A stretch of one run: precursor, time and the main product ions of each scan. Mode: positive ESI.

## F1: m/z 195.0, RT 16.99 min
strong (>30%): 137.9
medium (5-30%): 88.8 132.9 150.9 176.6 194.9
weak (<5%): 129.7 132.2 139.0

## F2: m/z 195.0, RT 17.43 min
strong (>30%): 137.9
medium (5-30%): 88.7 132.8 150.7 176.8 194.8
weak (<5%): 90.8 129.6 139.0 176.1 180.9

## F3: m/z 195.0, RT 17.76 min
strong (>30%): 137.9
medium (5-30%): 88.7 129.6 132.8 195.0
weak (<5%): 103.2 138.9 150.7 156.1 157.0 158.1 166.9 177.0 181.0

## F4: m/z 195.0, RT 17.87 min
strong (>30%): 137.9
medium (5-30%): 88.8 129.6 132.8 138.9 150.8 176.9 195.0

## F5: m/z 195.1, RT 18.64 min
strong (>30%): 137.9
medium (5-30%): 88.8 132.8 139.0 194.9
weak (<5%): 106.6 129.9 137.0 153.1 176.9 188.8

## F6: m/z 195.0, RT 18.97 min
strong (>30%): 137.9
medium (5-30%): 88.7 132.8 139.0 158.9 194.9
weak (<5%): 82.7 129.5 130.9 134.1 150.8 152.0 176.0 176.7

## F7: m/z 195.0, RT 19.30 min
strong (>30%): 137.9
medium (5-30%): 88.7 132.8 138.8 151.0 176.8 195.0
weak (<5%): 57.9 82.6 106.9 129.5 175.7 179.1 181.0

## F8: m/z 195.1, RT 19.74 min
strong (>30%): 137.9
medium (5-30%): 129.6 132.8 139.0 150.7 195.0
weak (<5%): 56.5 88.6 109.5 171.2 176.7 178.1 180.6

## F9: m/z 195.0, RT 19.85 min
strong (>30%): 132.7 137.9
medium (5-30%): 88.8 106.7 138.8 150.8 176.6 194.8
weak (<5%): 86.0 109.3 129.6 130.5 155.6 180.0

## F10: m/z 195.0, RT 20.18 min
strong (>30%): 137.9
medium (5-30%): 88.8 132.7 175.9 176.9 194.9
weak (<5%): 70.0 106.6 109.4 129.7 147.9 162.7 174.3

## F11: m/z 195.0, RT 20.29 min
strong (>30%): 137.9
medium (5-30%): 88.8 132.8 176.9 195.0
weak (<5%): 88.1 106.9 129.5 132.2 135.0 139.1 150.8 155.9

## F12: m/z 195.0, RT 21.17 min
strong (>30%): 137.9
medium (5-30%): 88.9 132.6 135.1 176.8 179.8 194.9
weak (<5%): 123.1 134.0 138.7 149.3 150.8 178.2 186.7

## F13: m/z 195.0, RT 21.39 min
strong (>30%): 137.9
medium (5-30%): 88.8 132.7 150.8 176.8 194.9
weak (<5%): 110.7 133.8 147.4 174.4 178.7

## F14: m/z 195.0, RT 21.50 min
strong (>30%): 137.9
medium (5-30%): 88.8 132.7 150.5 176.8 194.9
weak (<5%): 129.5 138.9 147.8 162.9 165.0

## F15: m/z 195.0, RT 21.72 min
strong (>30%): 137.8
medium (5-30%): 88.7 132.8 138.9 150.7 176.7 195.0
weak (<5%): 129.7 162.5 175.7

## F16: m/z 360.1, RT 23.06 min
strong (>30%): 328.0
medium (5-30%): 116.9 130.9 139.9 144.9 156.9 164.9 171.0 178.9 213.0 246.4 247.1 275.9 360.2

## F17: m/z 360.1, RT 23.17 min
strong (>30%): 328.0
medium (5-30%): 130.9 138.9 140.0 143.1 145.0 156.8 170.9 178.8 185.0 213.0 247.0 275.9 360.1

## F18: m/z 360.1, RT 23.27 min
strong (>30%): 328.1
medium (5-30%): 129.0 131.0 138.9 139.9 145.0 157.0 164.9 171.0 178.9 213.1 247.0 276.0 360.1

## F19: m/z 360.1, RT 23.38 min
strong (>30%): 328.0
medium (5-30%): 130.8 138.9 139.9 144.9 157.0 171.1 178.7 205.0 213.0 246.9 276.0 279.0 360.1

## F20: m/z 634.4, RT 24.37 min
strong (>30%): 617.0
medium (5-30%): 246.8 299.0 491.0
weak (<5%): 193.0 290.8 334.9 402.3 485.0 529.5 565.6 573.1

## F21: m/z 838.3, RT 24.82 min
strong (>30%): 430.6 451.6 498.5 530.1 566.5 634.2 702.0 770.2 818.8
medium (5-30%): 362.4 466.3 520.4 626.3 700.9

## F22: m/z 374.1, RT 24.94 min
strong (>30%): 342.1
medium (5-30%): 138.9 139.9 158.9 184.9 227.0 261.0 289.9 374.1
weak (<5%): 144.9 147.0 170.9 217.9 232.1

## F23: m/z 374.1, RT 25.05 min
strong (>30%): 342.0
medium (5-30%): 138.9 171.0 185.0 227.0 261.0 290.0 374.1
weak (<5%): 140.0 145.0 156.9 173.0 192.9 274.1

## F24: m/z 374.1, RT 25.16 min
strong (>30%): 342.1
medium (5-30%): 170.9 185.0 261.0 290.0 374.2
weak (<5%): 138.8 140.0 145.0 159.1 192.9 218.9 227.1 232.0

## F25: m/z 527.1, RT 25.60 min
strong (>30%): 423.1 465.2 467.2 497.2 527.1
medium (5-30%): 425.2 453.2 454.1 466.2 468.1 495.1 498.1
weak (<5%): 424.2 482.9

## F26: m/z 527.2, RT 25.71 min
strong (>30%): 423.1 465.1 497.2 527.1
medium (5-30%): 294.0 454.0 466.2 467.2 498.2
weak (<5%): 424.1 425.2 432.0 455.9 468.1

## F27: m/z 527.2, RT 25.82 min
strong (>30%): 422.9 465.1 497.1 527.1
medium (5-30%): 376.9 390.7 404.4 455.4 465.9 466.9 467.9 498.2 509.1
weak (<5%): 454.0

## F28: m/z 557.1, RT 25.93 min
strong (>30%): 453.1 495.1 527.1 557.1
medium (5-30%): 393.0 403.8 429.6 435.1 455.1 465.1 496.2 497.2 528.1 539.0

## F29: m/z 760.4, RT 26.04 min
strong (>30%): 226.5 323.8 389.8 488.4 556.4 624.4 692.4 760.1
medium (5-30%): 420.4 495.2 625.3 669.8 712.1 741.1

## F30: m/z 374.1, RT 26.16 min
strong (>30%): 200.9 215.0 225.0 243.0
medium (5-30%): 120.9 131.8 132.9 134.8 159.0 172.8 186.9 226.0 261.0 346.3

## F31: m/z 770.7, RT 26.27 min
strong (>30%): 362.5 430.7 498.5 566.4 634.3
medium (5-30%): 294.6 356.4 428.9 430.0 508.6 560.2 612.3 702.4 761.7

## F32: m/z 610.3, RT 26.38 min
strong (>30%): 354.8
medium (5-30%): 284.7 307.6 321.5 370.7 414.7 441.6
weak (<5%): 269.0 283.2 289.4 291.7 317.2 320.0 372.4

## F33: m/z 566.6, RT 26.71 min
strong (>30%): 362.4 430.5 498.5
medium (5-30%): 198.3 226.3 246.1 292.9 294.7 305.7 435.2 463.4 517.2 543.6 566.2

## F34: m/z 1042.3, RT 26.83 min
strong (>30%): 1042.2
medium (5-30%): 463.7 706.2 761.2 761.9 853.3 875.4 928.3
weak (<5%): 705.5 776.6 1024.8

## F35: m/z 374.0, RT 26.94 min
strong (>30%): 204.0 356.0
medium (5-30%): 144.9 146.8 173.1 184.0 184.6 186.0 201.1 221.8 271.2 318.8 347.2
weak (<5%): 260.9

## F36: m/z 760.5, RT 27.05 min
strong (>30%): 352.4 382.7 420.4 488.4 556.5 624.3 692.3 750.8 760.2
medium (5-30%): 243.0 314.2 323.2 592.7 742.3

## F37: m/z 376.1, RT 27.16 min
strong (>30%): 224.0
medium (5-30%): 147.0 184.0 192.6 206.2 210.2 301.0 356.6 358.1 368.5
weak (<5%): 174.7 247.0 248.0 291.9

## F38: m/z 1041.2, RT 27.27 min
strong (>30%): 874.4 1041.3
medium (5-30%): 852.4 927.2
weak (<5%): 591.0 705.3 738.5 754.4 760.3 776.5 794.1 895.4

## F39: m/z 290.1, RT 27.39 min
strong (>30%): 190.9 204.9 215.0 233.0
medium (5-30%): 108.9 122.8 132.9 134.9 148.9 159.0 164.8 165.9 179.9 290.1

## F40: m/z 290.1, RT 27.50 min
strong (>30%): 190.9 204.9 215.0 232.9
medium (5-30%): 95.0 108.9 122.8 134.8 148.9 158.9 179.9 193.9 219.9 290.0

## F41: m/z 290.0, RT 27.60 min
strong (>30%): 190.9 204.9 215.0 232.9
medium (5-30%): 120.8 132.9 134.8 150.9 159.0 179.9 194.1 208.0 219.9 290.0

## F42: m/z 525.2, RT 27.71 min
strong (>30%): 525.2
medium (5-30%): 421.1 451.1 456.4 463.1 464.2 465.2 495.3
weak (<5%): 320.8 387.2 388.6 423.2 439.3 452.2

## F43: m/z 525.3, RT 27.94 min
strong (>30%): 525.2
medium (5-30%): 421.1 422.1 423.1 463.3 493.1 495.2
weak (<5%): 389.0 408.9 410.0 452.1 456.6 462.6 471.3

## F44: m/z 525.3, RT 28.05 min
strong (>30%): 525.2
medium (5-30%): 421.2 463.0 493.1 495.3
weak (<5%): 388.4 410.1 422.2 423.1 456.4 464.3 465.4 494.1 496.2

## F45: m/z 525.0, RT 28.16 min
strong (>30%): 525.1
medium (5-30%): 421.1 456.5 463.3 493.1 495.2
weak (<5%): 320.7 388.5 389.4 423.0 451.2 461.3 478.2 494.3

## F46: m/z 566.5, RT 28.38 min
strong (>30%): 362.6 430.6
medium (5-30%): 294.4 339.5 352.6 388.2 404.4 498.6 504.6 548.9
weak (<5%): 443.2 450.9 547.3 566.2

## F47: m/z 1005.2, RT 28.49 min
strong (>30%): 725.5 856.4 962.0

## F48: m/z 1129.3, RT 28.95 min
strong (>30%): 1099.6 1128.9
medium (5-30%): 766.2 1114.7
weak (<5%): 809.2 1008.4

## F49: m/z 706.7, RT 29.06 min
strong (>30%): 373.0 426.7 539.9
medium (5-30%): 341.0 354.7 379.3 409.0 411.8 413.0 413.9 442.6 467.1 507.9 580.4

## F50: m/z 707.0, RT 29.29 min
strong (>30%): 373.0 381.3 426.8 466.8 508.0 539.7 580.4
medium (5-30%): 235.0 341.2 408.1 413.6 638.5 688.0 707.3

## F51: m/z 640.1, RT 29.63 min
strong (>30%): 217.9 245.7 393.9
medium (5-30%): 203.8 231.8 244.0
weak (<5%): 234.7 432.8 480.1 507.4 508.1 568.1 580.0 640.1

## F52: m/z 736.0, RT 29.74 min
strong (>30%): 346.2 380.1 569.0 579.0 595.5 736.3
medium (5-30%): 410.2 411.6 418.3 427.4 463.9 507.1 704.4 717.1

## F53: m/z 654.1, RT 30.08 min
strong (>30%): 217.9 245.8 393.8
medium (5-30%): 507.8
weak (<5%): 189.9 479.8 594.0 621.7 654.4

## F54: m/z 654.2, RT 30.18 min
strong (>30%): 217.9 245.8 393.8
medium (5-30%): 507.8
weak (<5%): 189.9 217.3 392.8 411.9 480.0 593.9 621.6 654.1

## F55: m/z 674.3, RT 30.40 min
strong (>30%): 674.2
medium (5-30%): 432.1 546.2
weak (<5%): 324.2 324.9 413.0 431.4 433.2 547.2

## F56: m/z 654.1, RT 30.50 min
strong (>30%): 217.9 245.8 393.8
medium (5-30%): 507.8
weak (<5%): 217.2 245.1 470.5 479.9 569.3 594.0 621.9 626.2

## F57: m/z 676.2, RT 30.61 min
strong (>30%): 676.2
medium (5-30%): 434.1 548.2
weak (<5%): 326.6 413.1 435.1 549.3

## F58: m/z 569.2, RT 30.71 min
strong (>30%): 569.2
medium (5-30%): 465.2 467.2 507.3 509.2 539.2
weak (<5%): 454.2 466.3 495.2 496.2 508.3 510.2 537.3 540.3

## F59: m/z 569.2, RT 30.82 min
strong (>30%): 569.2
medium (5-30%): 465.2 466.3 467.2 507.2 508.2 509.3 539.2 540.2
weak (<5%): 468.1 495.2 496.1 497.2 537.3

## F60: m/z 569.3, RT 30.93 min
strong (>30%): 569.1
medium (5-30%): 465.2 467.2 507.2 539.3 540.1
weak (<5%): 336.0 466.2 468.1 473.2 496.2 508.3 509.3 538.4

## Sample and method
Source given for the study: six distinct collections of cyanobacteria
Instrument: LCQ Classic
Preparation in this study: Cyanobacterial extracts fractionated into nine fractions by polarity; LC-MS/MS on an LCQ Classic.
Run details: fraction: D
Project: Molecular networking as a dereplication strategy-Figure 3
MassIVE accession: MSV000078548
